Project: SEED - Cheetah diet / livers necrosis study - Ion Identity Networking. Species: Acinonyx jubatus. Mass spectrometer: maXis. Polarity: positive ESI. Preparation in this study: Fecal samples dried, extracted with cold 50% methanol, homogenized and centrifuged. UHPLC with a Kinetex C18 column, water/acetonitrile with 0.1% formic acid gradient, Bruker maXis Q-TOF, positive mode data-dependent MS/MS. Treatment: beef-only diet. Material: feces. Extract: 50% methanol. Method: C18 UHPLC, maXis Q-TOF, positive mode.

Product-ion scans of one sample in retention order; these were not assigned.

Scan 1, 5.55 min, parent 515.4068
           n           mz          int
--------------------------------------
           1      85.0305        18.47
           2     144.1003         9.98
           3     157.0479        22.08
           4     395.2251        30.79
           5     411.2207        13.02
           6     413.2361        54.30
           7     429.2288        15.36
           8     431.2487       100.00
           9     432.2505        12.52
          10     447.2365        25.61
          11     449.2583        84.57
          12     450.2559        17.63
          13     465.2537        37.65
          14     467.2674        44.65
          15     468.2670        10.75
          16     493.2472         8.42
          17     495.2621        12.17
          18     515.4042        58.15

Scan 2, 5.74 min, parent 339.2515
           n           mz          int
--------------------------------------
           1      99.0809         6.01
           2     133.1014         5.17
           3     145.1008         7.69
           4     159.1166         5.43
           5     161.1315         6.01
           6     193.1162         5.04
           7     225.1645         5.30
           8     321.2572         6.92
           9     337.1055        14.36
          10     339.2514       100.00

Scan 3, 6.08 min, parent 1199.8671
           n           mz          int
--------------------------------------
           1     415.2823       100.00
           2     416.2857        26.20
           3     433.2925        12.19
           4     807.5739        19.21
           5     808.5764        10.33

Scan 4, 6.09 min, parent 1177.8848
           n           mz          int
--------------------------------------
           1     339.2688         5.98
           2     357.2794       100.00
           3     358.2827        25.98
           4     375.2897        17.05
           5     376.2931         4.68
           6     785.5927        12.34
           7     786.5956         6.83

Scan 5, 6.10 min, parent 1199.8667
           n           mz          int
--------------------------------------
           1     413.2668         4.68
           2     415.2823       100.00
           3     416.2858        25.71
           4     417.2884         4.10
           5     433.2929        13.43
           6     807.5737        17.61
           7     808.5775         9.56

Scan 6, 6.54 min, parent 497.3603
           n           mz          int
--------------------------------------
           1      95.0842         4.49
           2     107.0846         5.79
           3     109.1009         8.12
           4     133.1013         5.74
           5     135.1138         7.04
           6     149.1330         6.44
           7     159.1159         7.79
           8     161.1329         5.14
           9     175.1493         5.09
          10     187.1476         6.12
          11     189.1665         6.82
          12     203.1811         6.12
          13     215.1781         6.06
          14     263.2024         8.06
          15     409.2080         4.82
          16     421.3418         6.60
          17     439.3532         9.80
          18     497.3578       100.00

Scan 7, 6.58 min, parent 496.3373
           n           mz          int
--------------------------------------
           1      86.0972         4.92
           2     104.1078        24.80
           3     124.9993         7.45
           4     184.0735       100.00
           5     185.0761         4.69
           6     313.2751         9.48
           7     496.3387        13.34

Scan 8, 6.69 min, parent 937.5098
           n           mz          int
--------------------------------------
           1     109.0284        37.50
           2     127.0401         5.13
           3     139.0384         5.07
           4     169.0492       100.00
           5     170.0541        11.89
           6     211.0591        11.02
           7     271.0808        11.63
           8     331.1028        27.51
           9     332.1014         4.02
          10     439.3575         8.28
          11     457.3658         9.01

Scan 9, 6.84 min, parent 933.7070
           n           mz          int
--------------------------------------
           1     337.2066        43.14
           2     338.2132         6.22
           3     343.2227        12.23
           4     355.2160       100.00
           5     356.2198        14.59
           6     373.2256         6.61
           7     635.4559        84.67
           8     636.4591        29.57
           9     637.4589         8.24

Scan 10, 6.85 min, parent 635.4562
           n           mz          int
--------------------------------------
           1     319.1968         8.91
           2     337.2054        67.48
           3     338.2088        12.54
           4     355.2166       100.00
           5     356.2194        22.77
           6     373.2263         5.68
           7     635.4520         4.92

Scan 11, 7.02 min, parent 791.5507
           n           mz          int
--------------------------------------
           1     415.2512        50.00
           2     416.2532         9.75
           3     433.2636        57.86
           4     434.2727        16.33
           5     451.2744       100.00
           6     452.2762        28.44
           7     453.2782         6.48
           8     791.5537        57.96

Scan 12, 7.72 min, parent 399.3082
           n           mz          int
--------------------------------------
           1     311.2953        82.96
           2     312.2964        33.30
           3     399.3093       100.00

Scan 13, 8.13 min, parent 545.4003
           n           mz          int
--------------------------------------
           1     432.2282         5.06
           2     545.4060       100.00

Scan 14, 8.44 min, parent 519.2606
           n           mz          int
--------------------------------------
           1     251.0498         6.54
           2     519.2626       100.00

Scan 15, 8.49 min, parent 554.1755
           n           mz          int
--------------------------------------
           1      73.0473        17.24
           2     207.0312        20.45
           3     223.0645        59.47
           4     224.0680        18.77
           5     225.0444        47.44
           6     267.0024        24.58
           7     281.0503        39.04
           8     285.0114        39.04
           9     299.0614        71.58
          10     300.0604        19.89
          11     311.2919        15.01
          12     355.0692       100.00
          13     356.0682        52.88
          14     357.0699        25.20
          15     371.0982        19.89
          16     550.6273        43.43
          17     551.6306        91.16
          18     552.6365        19.95

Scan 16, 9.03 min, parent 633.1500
           n           mz          int
--------------------------------------
           1     223.0656         4.07
           2     224.0641         2.20
           3     225.0580         3.45
           4     268.9968         1.85
           5     283.2621         2.76
           6     285.0111         2.20
           7     286.0115         2.01
           8     287.0083         2.95
           9     299.0634         2.06
          10     300.0627         2.09
          11     301.0604         2.24
          12     311.2935         2.82
          13     355.0713         6.16
          14     356.0711         3.59
          15     357.0679         7.32
          16     361.0298         1.91
          17     373.0954         1.96
          18     633.1503       100.00

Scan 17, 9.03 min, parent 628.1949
           n           mz          int
--------------------------------------
           1      73.0474         8.43
           2     223.0638        42.77
           3     224.0668        12.38
           4     225.0436        19.53
           5     266.9980        16.94
           6     281.0516        17.93
           7     285.0103        31.45
           8     286.0096        10.69
           9     297.0827         9.14
          10     299.0623        40.14
          11     300.0625        13.09
          12     341.0179        12.98
          13     355.0696       100.00
          14     356.0706        24.96
          15     357.0690        22.33
          16     359.0287        24.43
          17     371.1016        23.51
          18     429.0882         7.98

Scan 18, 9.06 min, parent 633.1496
           n           mz          int
--------------------------------------
           1     223.0632         6.09
           2     224.0656         2.69
           3     225.0507         4.00
           4     281.0547         2.04
           5     283.0495         2.70
           6     283.2639         3.39
           7     285.0095         3.24
           8     287.0091         3.39
           9     299.0606         3.49
          10     300.0615         2.18
          11     301.0542         2.57
          12     311.2930         2.60
          13     343.0048         1.83
          14     355.0692         6.34
          15     356.0724         2.07
          16     357.0684         9.44
          17     358.0726         2.33
          18     633.1496       100.00

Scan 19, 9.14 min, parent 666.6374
           n           mz          int
--------------------------------------
           1     153.0032         9.80
           2     283.2633        13.09
           3     309.2756        15.31
           4     310.2820         6.87
           5     311.2934       100.00
           6     312.2995        26.90
           7     664.4444         9.56
           8     664.6180         9.74
           9     666.6431        12.79

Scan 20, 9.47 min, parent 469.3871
           n           mz          int
--------------------------------------
           1     184.8891         5.67
           2     469.3851       100.00

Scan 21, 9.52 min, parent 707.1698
           n           mz          int
--------------------------------------
           1     223.0629         4.22
           2     224.0647         1.81
           3     225.0549         1.66
           4     285.0109         1.80
           5     299.0633         2.05
           6     300.0658         1.48
           7     341.0140         1.41
           8     343.0153         1.80
           9     355.0700         6.02
          10     356.0704         4.28
          11     357.0669         6.48
          12     358.0696         2.14
          13     359.0259         1.84
          14     360.0267         1.93
          15     361.0268         2.04
          16     373.0960         1.37
          17     431.0876         1.65
          18     707.1691       100.00

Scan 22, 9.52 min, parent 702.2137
           n           mz          int
--------------------------------------
           1     223.0639        43.07
           2     224.0635         9.17
           3     225.0439        11.87
           4     266.9990        12.50
           5     281.0511        17.07
           6     285.0095        22.78
           7     297.0823         9.31
           8     299.0611        32.79
           9     341.0183        16.36
          10     355.0695       100.00
          11     356.0725        32.67
          12     357.0684        18.38
          13     359.0277        34.45
          14     360.0316        11.77
          15     371.1009        22.42
          16     372.1025         8.91
          17     429.0885        18.33
          18     430.0892        10.56

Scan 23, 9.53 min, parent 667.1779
           n           mz          int
--------------------------------------
           1      73.0470        20.13
           2     147.0664        19.37
           3     149.0450        30.76
           4     167.0555        16.54
           5     221.0815        17.02
           6     225.0441        34.94
           7     239.0941        20.65
           8     299.0611        16.39
           9     311.2948        71.48
          10     312.2973        21.41
          11     341.0163        60.50
          12     342.0195        14.93
          13     343.0153        16.11
          14     355.0698        28.22
          15     359.0295       100.00
          16     360.0307        30.76
          17     361.0230        16.11
          18     429.0851        32.23

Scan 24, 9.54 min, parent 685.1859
           n           mz          int
--------------------------------------
           1      73.0473        19.07
           2     149.0441        29.59
           3     167.0575        15.00
           4     223.0642        46.66
           5     225.0431        22.80
           6     266.9997        18.33
           7     281.0500        18.40
           8     285.0092        32.40
           9     299.0594        35.74
          10     341.0171        41.41
          11     355.0701       100.00
          12     356.0696        44.60
          13     357.0652        21.53
          14     359.0274        57.18
          15     360.0337        27.86
          16     371.1015        21.40
          17     429.0887        33.01
          18     430.0911        17.66

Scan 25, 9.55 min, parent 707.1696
           n           mz          int
--------------------------------------
           1      73.0471         2.09
           2     223.0600         3.63
           3     225.0545         2.46
           4     227.0420         1.73
           5     266.9995         1.51
           6     281.0514         1.57
           7     283.0482         1.82
           8     299.0599         3.08
           9     300.0625         3.38
          10     301.0575         2.95
          11     355.0721         3.16
          12     356.0710         4.65
          13     357.0673         8.80
          14     358.0706         2.79
          15     359.0204         1.84
          16     360.0321         1.97
          17     361.0286         3.12
          18     707.1688       100.00

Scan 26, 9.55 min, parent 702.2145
           n           mz          int
--------------------------------------
           1     149.0441         8.36
           2     223.0637        35.45
           3     225.0423        21.02
           4     267.0007         8.13
           5     281.0510        13.98
           6     285.0105        28.93
           7     299.0598        28.88
           8     300.0599        14.82
           9     341.0198        17.03
          10     355.0700       100.00
          11     356.0680        26.95
          12     357.0715        15.72
          13     359.0296        36.94
          14     360.0352         8.53
          15     371.1009        20.13
          16     372.1040        13.34
          17     429.0858        21.79
          18     430.0896         8.22

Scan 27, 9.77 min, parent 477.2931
           n           mz          int
--------------------------------------
           1     121.0133         5.03
           2     147.1152        11.80
           3     253.0422       100.00
           4     254.0450        25.15
           5     271.0565         8.61
           6     307.1038         4.18
           7     309.1041        81.10
           8     310.1106        10.16
           9     327.1178         4.63
          10     365.1665        36.08
          11     421.2283         5.18
          12     461.2648         8.06
          13     475.2643         4.08

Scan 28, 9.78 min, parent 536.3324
           n           mz          int
--------------------------------------
           1     253.0425        41.50
           2     254.0395         8.12
           3     256.2675         4.58
           4     281.2957         7.32
           5     282.2797        88.33
           6     283.2831        22.40
           7     299.3054        14.11
           8     309.1053        80.18
           9     310.1077        12.20
          10     365.1681       100.00
          11     366.1695        25.85
          12     367.1753         5.33
          13     383.1766        11.91
          14     384.1823         6.41
          15     421.2284        23.27
          16     422.2357         7.70
          17     499.2729        47.09
          18     500.2775         8.99

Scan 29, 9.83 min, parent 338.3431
           n           mz          int
--------------------------------------
           1      81.0695        65.97
           2      83.0880        41.88
           3      86.0602        50.76
           4      97.1013        64.94
           5     107.0831        41.36
           6     114.0926        47.65
           7     121.0981        51.83
           8     125.0981       100.00
           9     135.1167        40.32
          10     153.1282        50.76
          11     184.8914        73.79

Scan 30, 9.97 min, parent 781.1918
           n           mz          int
--------------------------------------
           1     223.0647         7.15
           2     225.0626         2.89
           3     285.0085         3.77
           4     299.0612         4.39
           5     300.0633         2.97
           6     301.0584         3.80
           7     355.0694        13.39
           8     356.0711        13.90
           9     357.0679        12.78
          10     358.0652         2.95
          11     359.0290         3.44
          12     360.0288         3.35
          13     361.0283         3.70
          14     371.1009         4.06
          15     372.1044         3.27
          16     373.0976         6.02
          17     431.0836         4.72
          18     781.1883       100.00

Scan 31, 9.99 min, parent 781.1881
           n           mz          int
--------------------------------------
           1     223.0608         5.83
           2     281.0522         3.17
           3     282.0536         2.90
           4     285.0103         3.18
           5     299.0606         7.39
           6     300.0606         4.79
           7     301.0596         4.22
           8     355.0701        17.24
           9     356.0716         8.22
          10     357.0671        13.40
          11     358.0692         4.15
          12     359.0290         5.98
          13     361.0236         4.90
          14     371.0997         3.94
          15     373.0993         5.24
          16     429.0898         2.98
          17     431.0898         3.55
          18     781.1868       100.00

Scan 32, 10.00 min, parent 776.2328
           n           mz          int
--------------------------------------
           1     223.0636        33.96
           2     225.0456         9.68
           3     266.9991         9.67
           4     281.0499        16.55
           5     285.0097        18.09
           6     297.0824        10.85
           7     299.0619        41.43
           8     300.0625         9.01
           9     341.0182        21.63
          10     355.0692       100.00
          11     356.0699        31.42
          12     357.0656        16.32
          13     359.0288        31.49
          14     360.0280        10.03
          15     371.1013        34.69
          16     372.1013        11.84
          17     429.0874        22.55
          18     445.1182         9.08

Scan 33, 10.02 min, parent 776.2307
           n           mz          int
--------------------------------------
           1     223.0640        40.92
           2     266.9997        11.30
           3     281.0502        23.32
           4     285.0095        24.76
           5     297.0811         9.75
           6     299.0627        46.24
           7     300.0631        10.95
           8     301.0561        10.23
           9     341.0177        22.49
          10     355.0696       100.00
          11     356.0706        35.13
          12     357.0658        21.11
          13     359.0309        37.35
          14     371.1026        43.46
          15     372.1043        19.08
          16     373.0955        10.88
          17     429.0892        23.03
          18     445.1220         9.23

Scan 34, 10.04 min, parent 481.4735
           n           mz          int
--------------------------------------
           1     198.1859         4.57
           2     225.2336        17.21
           3     226.2155       100.00
           4     227.2198        20.56
           5     243.2406        20.68
           6     244.2459         5.07
           7     254.2492         4.16
           8     281.2907        12.40
           9     282.2799        95.41
          10     283.2800         9.06
          11     284.2832         5.27
          12     299.3036        15.82
          13     310.3138         8.53

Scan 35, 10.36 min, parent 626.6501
           n           mz          int
--------------------------------------
           1     190.9029         7.37
           2     477.9950         4.41
           3     478.9924         4.96
           4     541.0095        14.64
           5     542.0129         7.95
           6     559.0300         5.82
           7     622.0228         6.87
           8     623.0321       100.00
           9     624.0335        75.44
          10     625.0375         7.40

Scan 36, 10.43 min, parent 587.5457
           n           mz          int
--------------------------------------
           1     117.0929         4.12
           2     421.2331         4.82
           3     558.0204        33.37
           4     587.5475       100.00

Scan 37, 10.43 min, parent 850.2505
           n           mz          int
--------------------------------------
           1     223.0654        21.74
           2     225.0435         8.11
           3     281.0511        21.77
           4     285.0096        22.75
           5     297.0850        10.41
           6     299.0630        26.32
           7     341.0152        14.92
           8     355.0698       100.00
           9     356.0714        36.77
          10     357.0685        21.72
          11     359.0290        37.60
          12     360.0308         7.76
          13     371.1019        39.87
          14     372.1009        13.76
          15     373.0864         8.94
          16     429.0888        30.93
          17     430.0876         9.33
          18     445.1202         8.98

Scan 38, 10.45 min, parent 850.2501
           n           mz          int
--------------------------------------
           1     223.0643        23.41
           2     281.0511        13.89
           3     285.0114        14.43
           4     299.0615        30.91
           5     300.0637         7.15
           6     341.0197        10.08
           7     355.0704       100.00
           8     356.0711        33.42
           9     357.0681        20.14
          10     359.0306        30.57
          11     360.0279         7.56
          12     361.0293         7.18
          13     371.1016        35.21
          14     372.1009        14.62
          15     373.0970         8.76
          16     429.0878        21.67
          17     430.0896        10.70
          18     445.1198        10.58

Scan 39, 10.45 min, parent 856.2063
           n           mz          int
--------------------------------------
           1     223.0631         7.97
           2     225.0438         4.67
           3     285.0116         5.42
           4     286.0102         4.41
           5     299.0642         6.96
           6     300.0601         5.97
           7     355.0711        25.25
           8     356.0718        15.48
           9     357.0705        25.63
          10     358.0684        10.16
          11     359.0339         7.02
          12     359.0729         5.54
          13     360.0237         4.47
          14     361.0273         9.47
          15     371.0991         5.91
          16     373.1008        11.69
          17     431.0844         6.23
          18     856.2078       100.00

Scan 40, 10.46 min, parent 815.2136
           n           mz          int
--------------------------------------
           1     149.0448        24.51
           2     221.0876        21.24
           3     225.0440        18.29
           4     239.0962        32.84
           5     240.0940        12.28
           6     267.0007        11.63
           7     281.0493        25.02
           8     285.0103        20.18
           9     299.0632        50.78
          10     300.0623         8.86
          11     341.0172        12.37
          12     355.0698       100.00
          13     356.0724        38.23
          14     357.0731        12.61
          15     359.0271        19.35
          16     415.0364        16.99
          17     416.0409        10.89
          18     429.0875         9.28

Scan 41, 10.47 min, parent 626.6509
           n           mz          int
--------------------------------------
           1     190.9035         7.82
           2     393.9771         4.86
           3     415.9770         5.40
           4     476.9956         6.25
           5     477.9962         5.33
           6     479.0009         4.79
           7     479.9974         5.22
           8     540.0102         7.41
           9     541.0110        13.20
          10     542.0139         7.59
          11     559.0220         6.27
          12     560.0250         4.50
          13     622.0307         5.71
          14     623.0335       100.00
          15     624.0343        82.32
          16     625.0369        13.29

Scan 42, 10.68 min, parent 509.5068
           n           mz          int
--------------------------------------
           1     226.2141        12.08
           2     253.2652        16.28
           3     254.2480       100.00
           4     255.2507        13.17
           5     271.2739        17.10
           6     272.2804         4.96
           7     281.2953        14.69
           8     282.2816        87.84
           9     283.2858        12.32
          10     299.3030        14.89
          11     300.3082         5.84
          12     310.3116         9.35
          13     311.3143         4.21
          14     507.3278         8.11
          15     509.5020         5.60

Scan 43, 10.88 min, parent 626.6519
           n           mz          int
--------------------------------------
           1     190.9022         7.71
           2     248.9175         4.55
           3     331.9507         4.37
           4     353.9544         4.74
           5     393.9648         4.48
           6     416.9832         4.66
           7     477.9885         6.54
           8     478.9896         7.31
           9     540.0125         6.94
          10     541.0085        13.62
          11     542.0099        13.81
          12     559.0230        10.57
          13     623.0311       100.00
          14     624.0325        69.38
          15     625.0375         8.73

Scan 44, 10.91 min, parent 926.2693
           n           mz          int
--------------------------------------
           1     223.0632        21.79
           2     281.0502        17.10
           3     285.0097        14.07
           4     297.0840         9.58
           5     299.0618        28.05
           6     341.0161        12.62
           7     355.0695       100.00
           8     356.0700        44.65
           9     357.0664        34.03
          10     359.0285        31.62
          11     360.0294        19.75
          12     371.1009        47.22
          13     372.1035        18.19
          14     373.0943        12.27
          15     429.0890        28.98
          16     430.0866        13.94
          17     431.0857        12.25
          18     445.1207        23.22

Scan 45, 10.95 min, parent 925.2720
           n           mz          int
--------------------------------------
           1     223.0628        26.07
           2     281.0492        12.55
           3     285.0082        14.20
           4     297.0811        10.36
           5     299.0615        22.83
           6     300.0650        10.00
           7     341.0193        12.55
           8     355.0698       100.00
           9     356.0695        39.04
          10     357.0718        14.38
          11     359.0282        34.89
          12     371.1006        56.74
          13     372.1038        12.41
          14     373.0937        17.29
          15     429.0880        27.47
          16     430.0910        14.07
          17     445.1161        13.54
          18     922.0120        36.62

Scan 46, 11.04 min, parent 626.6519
           n           mz          int
--------------------------------------
           1     162.9962         4.51
           2     190.9012        14.38
           3     223.0631         6.33
           4     284.8094         4.96
           5     285.0039         6.16
           6     355.0674         6.50
           7     394.9703         9.81
           8     414.9844         5.13
           9     477.0016         6.73
          10     478.9913        11.64
          11     539.9949         4.73
          12     541.0085        17.05
          13     542.0114         7.47
          14     622.0235         4.79
          15     623.0328       100.00
          16     623.2889         4.34
          17     624.0349        95.70
          18     625.0312         6.79

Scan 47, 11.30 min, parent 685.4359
           n           mz          int
--------------------------------------
           1     190.9026         0.78
           2     685.4362       100.00

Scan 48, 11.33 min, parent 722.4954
           n           mz          int
--------------------------------------
           1     495.2621         7.91
           2     551.3295         7.18
           3     607.3927        10.22
           4     608.3905         5.04
           5     685.4356       100.00
           6     686.4412        23.96

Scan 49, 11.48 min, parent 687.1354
           n           mz          int
--------------------------------------
           1     216.9253         6.74
           2     222.9744         5.17
           3     685.3669         7.22
           4     685.4383       100.00
           5     687.1368        88.00

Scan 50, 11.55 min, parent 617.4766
           n           mz          int
--------------------------------------
           1     331.9529         5.49
           2     455.9892         6.54
           3     476.0033         5.60
           4     477.9910        15.54
           5     540.0065        31.25
           6     558.0155        12.68
           7     559.5143       100.00
           8     560.5211        35.03
           9     561.5218         9.09
          10     615.5795        14.09
